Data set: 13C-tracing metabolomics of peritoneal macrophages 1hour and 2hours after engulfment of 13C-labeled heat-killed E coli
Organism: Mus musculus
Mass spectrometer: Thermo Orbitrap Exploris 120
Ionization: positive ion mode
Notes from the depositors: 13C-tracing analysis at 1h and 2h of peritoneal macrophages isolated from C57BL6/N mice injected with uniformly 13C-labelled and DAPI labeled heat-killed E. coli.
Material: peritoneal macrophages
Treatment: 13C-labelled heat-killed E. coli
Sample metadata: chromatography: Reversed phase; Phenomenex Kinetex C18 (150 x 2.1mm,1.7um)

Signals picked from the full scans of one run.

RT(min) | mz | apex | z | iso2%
0.59 | 804.845 | 4.2e5 | - | -
0.59 | 888.806 | 4.1e5 | - | -
0.59 | 692.831 | 4.0e5 | - | -
0.59 | 726.825 | 3.9e5 | - | -
0.59 | 608.869 | 3.8e5 | - | -
0.59 | 794.812 | 3.7e5 | - | -
0.59 | 600.882 | 3.6e5 | - | -
0.59 | 828.806 | 3.4e5 | - | -
0.59 | 265.112 | 3.4e5 | - | -
0.59 | 862.800 | 3.2e5 | - | -
0.59 | 658.837 | 3.0e5 | - | -
0.59 | 190.912 | 2.8e5 | - | -
0.59 | 974.814 | 2.7e5 | - | -
0.59 | 948.807 | 2.5e5 | - | -
0.59 | 616.857 | 2.5e5 | - | -
0.59 | 938.774 | 2.4e5 | - | -
0.59 | 425.215 | 2.3e5 | 1 | -
0.59 | 745.346 | 2.3e5 | 2 | -
0.59 | 896.794 | 2.2e5 | - | -
0.59 | 70.542 | 2.2e5 | - | -
0.59 | 677.359 | 2.2e5 | - | -
0.59 | 440.870 | 2.0e5 | - | -
0.59 | 779.340 | 1.8e5 | - | -
0.59 | 78.096 | 1.8e5 | - | -
0.59 | 753.333 | 1.8e5 | - | -
0.59 | 836.793 | 1.7e5 | - | -
0.59 | 711.353 | 1.7e5 | - | -
0.59 | 964.782 | 1.6e5 | - | -
0.59 | 700.818 | 1.6e5 | - | -
0.59 | 355.058 | 1.5e5 | - | -
0.59 | 787.327 | 1.5e5 | - | -
0.59 | 635.378 | 1.5e5 | - | -
0.59 | 703.365 | 1.5e5 | - | -
0.59 | 813.334 | 1.3e5 | - | -
0.59 | 685.346 | 1.2e5 | 2 | -
0.59 | 624.845 | 1.2e5 | - | -
0.59 | 559.020 | 1.1e5 | - | -
0.59 | 124.923 | 1.0e5 | - | -
0.59 | 464.859 | 9.9e4 | - | -
0.59 | 287.070 | 9.6e4 | - | -
0.59 | 365.193 | 9.5e4 | - | -
0.59 | 848.795 | 9.4e4 | - | -
0.59 | 491.033 | 9.4e4 | - | -
0.59 | 176.936 | 9.4e4 | - | -
0.59 | 193.131 | 7.6e4 | - | -
0.59 | 301.075 | 7.2e4 | - | -
0.59 | 423.045 | 7.0e4 | - | -
0.59 | 173.078 | 6.8e4 | - | -
0.59 | 277.910 | 5.8e4 | - | -
0.59 | 639.854 | 5.5e4 | - | -
0.59 | 374.882 | 5.4e4 | - | -
0.59 | 160.968 | 5.2e4 | - | -
0.59 | 202.078 | 1.0e6 | - | -
0.59 | 144.063 | 4.5e5 | - | -
0.59 | 690.995 | 2.9e5 | - | -
0.59 | 156.042 | 2.5e5 | - | -
0.59 | 758.982 | 2.3e5 | - | -
0.59 | 441.189 | 1.4e5 | - | -
0.59 | 225.915 | 1.3e5 | - | -
0.59 | 306.895 | 1.1e5 | - | -
0.59 | 274.873 | 1.1e5 | - | -
0.59 | 357.250 | 1.0e5 | - | -
0.59 | 123.594 | 7.5e4 | - | -
0.59 | 235.057 | 7.0e4 | - | -
0.59 | 456.843 | 6.8e4 | - | -
0.59 | 179.128 | 6.0e4 | - | -
0.59 | 417.880 | 5.5e4 | - | -
0.60 | 277.062 | 9.6e5 | 1 | -
0.60 | 419.045 | 9.5e5 | - | -
0.60 | 299.044 | 7.0e5 | - | -
0.60 | 487.032 | 6.8e5 | - | -
0.60 | 555.020 | 6.2e5 | - | -
0.60 | 207.972 | 5.3e5 | - | -
0.60 | 122.081 | 5.2e5 | - | -
0.60 | 623.007 | 4.5e5 | - | -
0.60 | 367.031 | 2.5e5 | - | -
0.60 | 275.960 | 2.0e5 | - | -
0.60 | 185.990 | 6.9e5 | - | -
0.60 | 216.923 | 4.2e5 | - | -
0.60 | 305.001 | 3.0e5 | - | -
0.60 | 177.025 | 1.8e5 | - | -
0.60 | 199.991 | 1.8e5 | - | -
0.60 | 218.920 | 1.4e5 | - | -
0.60 | 241.031 | 1.3e5 | - | -
0.60 | 352.898 | 1.2e5 | - | -
0.60 | 253.947 | 1.2e5 | - | -
0.60 | 223.946 | 1.1e5 | - | -
0.60 | 234.109 | 1.1e5 | - | -
0.60 | 179.982 | 1.0e5 | - | -
0.60 | 120.966 | 9.9e4 | - | -
0.60 | 76.039 | 9.7e4 | - | -
0.60 | 320.975 | 6.2e4 | - | -
0.61 | 206.055 | 9.5e5 | - | -
0.61 | 169.058 | 7.4e5 | - | -
0.61 | 142.026 | 6.7e5 | - | -
0.61 | 106.050 | 4.2e5 | - | -
0.61 | 178.009 | 4.0e5 | - | -
0.61 | 133.061 | 3.9e5 | - | -
0.61 | 191.040 | 3.7e5 | - | -
0.61 | 408.085 | 3.6e5 | - | -
